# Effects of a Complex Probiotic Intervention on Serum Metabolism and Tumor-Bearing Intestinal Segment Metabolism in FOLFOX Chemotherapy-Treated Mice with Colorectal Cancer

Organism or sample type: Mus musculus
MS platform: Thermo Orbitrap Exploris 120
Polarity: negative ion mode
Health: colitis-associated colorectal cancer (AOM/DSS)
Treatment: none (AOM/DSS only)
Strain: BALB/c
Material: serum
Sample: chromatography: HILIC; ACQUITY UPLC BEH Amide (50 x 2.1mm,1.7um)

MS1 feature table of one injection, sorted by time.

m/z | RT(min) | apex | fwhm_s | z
276.075 | 1.72 | 3.5e5 | 3 | -
283.067 | 1.72 | 3.4e5 | 13 | -
226.012 | 1.72 | 3.4e5 | 11 | -
119.034 | 1.72 | 3.3e5 | 11 | -
226.056 | 1.72 | 3.1e5 | 3 | -
125.899 | 1.72 | 2.9e5 | 13 | -
105.019 | 1.72 | 2.8e5 | 15 | -
279.134 | 1.72 | 2.7e5 | 4 | -
887.397 | 1.72 | 2.7e5 | 3 | -
163.039 | 1.72 | 2.5e5 | 5 | -
538.293 | 1.72 | 2.3e5 | 3 | -
211.001 | 1.72 | 2.3e5 | 7 | -
214.995 | 1.72 | 2.2e5 | 5 | -
323.222 | 1.72 | 2.2e5 | 8 | -
852.538 | 1.72 | 2.2e5 | 3 | -
546.391 | 1.72 | 2.2e5 | 4 | -
299.185 | 1.72 | 2.1e5 | 3 | -
145.014 | 1.72 | 1.9e5 | 12 | -
147.029 | 1.72 | 1.8e5 | 3 | -
102.019 | 1.72 | 1.3e5 | 9 | -
762.539 | 1.73 | 1.8e6 | 6 | -
87.008 | 1.73 | 1.6e6 | 4 | -
787.594 | 1.73 | 1.4e6 | 3 | 1
871.687 | 1.73 | 1.2e6 | 9 | 1
298.069 | 1.73 | 1.1e6 | 4 | -
163.061 | 1.73 | 1.1e6 | 6 | -
112.985 | 1.73 | 9.5e5 | 15 | -
822.510 | 1.73 | 8.2e5 | 5 | -
275.103 | 1.73 | 7.3e5 | 3 | -
283.986 | 1.73 | 7.0e5 | 3 | -
838.483 | 1.73 | 5.9e5 | 5 | -
84.951 | 1.73 | 5.7e5 | 5 | -
793.478 | 1.73 | 5.6e5 | 4 | 1
81.725 | 1.73 | 5.5e5 | 5 | -
200.032 | 1.73 | 5.1e5 | 9 | -
778.570 | 1.73 | 5.0e5 | 4 | -
179.988 | 1.73 | 4.3e5 | 18 | -
240.035 | 1.73 | 4.1e5 | 4 | -
869.671 | 1.73 | 3.4e5 | 7 | 1
80.391 | 1.73 | 3.1e5 | 7 | -
82.172 | 1.73 | 3.0e5 | 5 | -
192.958 | 1.73 | 2.9e5 | 11 | -
781.479 | 1.73 | 2.8e5 | 5 | -
496.245 | 1.73 | 2.6e5 | 11 | -
329.151 | 1.73 | 2.6e5 | 16 | -
895.578 | 1.73 | 2.4e5 | 3 | -
488.090 | 1.73 | 2.2e5 | 10 | -
145.050 | 1.73 | 2.1e5 | 13 | -
88.388 | 1.73 | 1.7e5 | 3 | -
112.015 | 1.73 | 1.7e5 | 3 | -
281.239 | 1.73 | 1.6e5 | 7 | -
775.594 | 1.75 | 1.0e6 | 5 | 1
605.298 | 1.75 | 7.6e5 | 5 | -
577.300 | 1.75 | 6.7e5 | 4 | -
335.100 | 1.75 | 5.6e5 | 5 | -
685.527 | 1.75 | 4.0e5 | 6 | 1
520.375 | 1.75 | 3.1e5 | 6 | -
676.233 | 1.75 | 3.1e5 | 5 | -
116.972 | 1.75 | 3.0e5 | 11 | -
236.104 | 1.75 | 3.0e5 | 10 | -
662.254 | 1.75 | 2.9e5 | 5 | -
593.271 | 1.75 | 2.4e5 | 11 | -
853.450 | 1.75 | 2.3e5 | 4 | -
783.477 | 1.75 | 2.2e5 | 5 | -
843.658 | 1.75 | 2.1e5 | 6 | -
369.227 | 1.75 | 2.0e5 | 5 | -
212.032 | 1.75 | 1.8e5 | 3 | -
678.229 | 1.75 | 1.8e5 | 6 | -
857.672 | 1.75 | 1.7e5 | 3 | -
440.177 | 1.75 | 1.7e5 | 12 | -
180.033 | 1.76 | 1.6e6 | 3 | -
117.055 | 1.76 | 1.4e6 | 2 | -
214.027 | 1.76 | 9.6e5 | 3 | -
134.061 | 1.76 | 9.5e5 | 3 | -
325.128 | 1.76 | 7.8e5 | 3 | -
572.347 | 1.76 | 7.5e5 | 7 | -
819.538 | 1.76 | 7.3e5 | 5 | -
87.045 | 1.76 | 7.1e5 | 7 | -
75.008 | 1.76 | 4.6e5 | 14 | -
99.008 | 1.76 | 3.9e5 | 14 | -
673.529 | 1.76 | 3.7e5 | 5 | 1
594.880 | 1.76 | 2.3e5 | 5 | -
325.183 | 1.76 | 1.9e5 | 10 | -
182.075 | 1.77 | 1.6e6 | 3 | -
84.732 | 1.77 | 1.2e6 | 5 | -
219.058 | 1.77 | 1.1e6 | 3 | -
843.581 | 1.77 | 8.5e5 | 5 | 1
177.040 | 1.77 | 6.5e5 | 12 | -
73.029 | 1.77 | 5.1e5 | 19 | -
305.159 | 1.77 | 4.4e5 | 3 | -
805.603 | 1.77 | 3.9e5 | 7 | -
701.411 | 1.77 | 3.9e5 | 4 | -
429.240 | 1.77 | 3.8e5 | 5 | -
221.055 | 1.77 | 3.5e5 | 3 | -
835.511 | 1.77 | 3.5e5 | 4 | 1
878.600 | 1.77 | 3.0e5 | 3 | -
237.061 | 1.77 | 2.6e5 | 11 | -
821.538 | 1.77 | 2.5e5 | 5 | -
245.102 | 1.77 | 2.5e5 | 3 | -
241.216 | 1.77 | 2.3e5 | 11 | -
